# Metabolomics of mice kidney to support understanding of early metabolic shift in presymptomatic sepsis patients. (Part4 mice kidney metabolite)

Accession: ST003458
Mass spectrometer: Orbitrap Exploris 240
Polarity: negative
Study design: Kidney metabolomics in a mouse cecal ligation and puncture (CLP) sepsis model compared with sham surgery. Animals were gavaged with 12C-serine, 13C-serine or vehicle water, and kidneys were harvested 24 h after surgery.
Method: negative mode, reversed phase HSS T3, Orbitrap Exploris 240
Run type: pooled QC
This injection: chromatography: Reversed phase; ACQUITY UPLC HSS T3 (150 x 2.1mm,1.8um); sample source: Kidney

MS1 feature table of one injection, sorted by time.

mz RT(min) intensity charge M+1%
223.901 9.02 9.7e4 - -
102.949 9.04 3.5e5 - -
421.188 9.05 6.6e4 - -
408.101 9.06 1.9e5 - -
418.130 9.06 1.7e5 - -
398.072 9.06 1.1e5 - -
410.098 9.06 6.8e4 - -
393.249 9.08 4.1e5 1 23
495.115 9.08 2.4e5 1 27
459.139 9.08 2.0e5 1 34
514.148 9.08 1.5e5 - -
482.138 9.08 9.9e4 - -
417.208 9.08 6.2e4 - -
510.083 9.08 6.0e4 - -
550.125 9.09 7.0e4 - -
542.249 9.14 1.8e5 - -
443.332 9.15 3.4e5 1 28
532.220 9.15 1.7e5 1 27
522.192 9.15 7.6e4 - -
506.204 9.16 1.2e5 - -
489.214 9.17 1.9e5 - -
557.201 9.17 8.9e4 - -
462.878 9.22 6.3e4 - -
530.867 9.23 6.3e4 - -
529.803 9.24 4.1e5 - -
119.908 9.24 3.8e5 - -
115.921 9.24 3.8e5 - -
98.939 9.24 2.7e5 - -
183.856 9.24 2.2e5 - -
241.914 9.24 1.8e5 - -
133.907 9.24 1.6e5 - -
338.874 9.24 1.5e5 - -
219.951 9.24 1.4e5 - -
102.932 9.24 1.3e5 - -
515.823 9.24 1.1e5 - -
235.827 9.24 1.1e5 - -
223.901 9.24 9.4e4 - -
201.867 9.24 9.2e4 - -
498.784 9.24 8.6e4 - -
556.816 9.24 8.2e4 - -
225.799 9.24 8.2e4 - -
597.789 9.24 7.4e4 - -
259.872 9.24 7.0e4 - -
510.133 9.26 8.7e4 - -
699.962 9.26 7.7e4 - -
408.101 9.27 3.3e5 1 17
709.990 9.27 1.5e5 1 32
421.078 9.27 1.5e5 - -
418.130 9.27 1.4e5 - -
373.204 9.27 1.3e5 - -
520.162 9.27 7.9e4 - -
480.103 9.27 6.8e4 - -
434.049 9.27 6.1e4 - -
250.145 9.30 7.3e4 - -
371.291 9.31 8.1e4 - -
485.279 9.35 4.2e5 1 25
197.890 9.37 1.1e5 - -
223.901 9.39 9.9e4 - -
361.167 9.40 7.3e4 - -
529.305 9.41 3.1e5 1 27
492.195 9.41 6.1e4 - -
102.949 9.43 3.7e5 - -
393.172 9.43 3.2e5 1 22
410.162 9.43 1.1e5 - -
461.159 9.43 1.1e5 - -
675.078 9.43 6.4e4 - -
119.908 9.45 2.2e5 - -
471.115 9.45 1.1e5 - -
482.166 9.45 8.6e4 - -
539.102 9.45 7.8e4 - -
484.163 9.45 6.5e4 - -
529.147 9.45 6.1e4 - -
573.332 9.48 2.1e5 1 36
223.901 9.50 1.0e5 - -
617.358 9.53 1.3e5 - -
149.887 9.53 1.2e5 - -
666.060 9.58 6.4e4 1 39
661.384 9.59 7.6e4 - -
219.951 9.61 1.1e5 - -
223.901 9.63 1.1e5 - -
500.784 9.70 6.0e4 - -
219.951 9.72 1.0e5 - -
223.901 9.74 9.3e4 - -
462.878 9.74 8.5e4 - -
199.851 9.77 5.9e4 - -
223.901 9.82 1.0e5 - -
219.951 9.88 1.0e5 - -
200.859 9.94 1.3e5 - -
223.902 9.94 1.1e5 - -
612.331 9.97 1.8e5 1 29
223.899 9.98 7.6e4 - -
596.010 9.99 2.4e5 1 48
407.187 10.02 1.4e5 1 24
588.331 10.03 1.5e5 1 40
564.331 10.04 2.6e5 1 31
318.070 10.05 8.9e4 - -
390.098 10.05 7.6e4 - -
299.096 10.05 7.1e4 - -
380.069 10.05 6.1e4 - -
341.076 10.06 1.5e5 - -
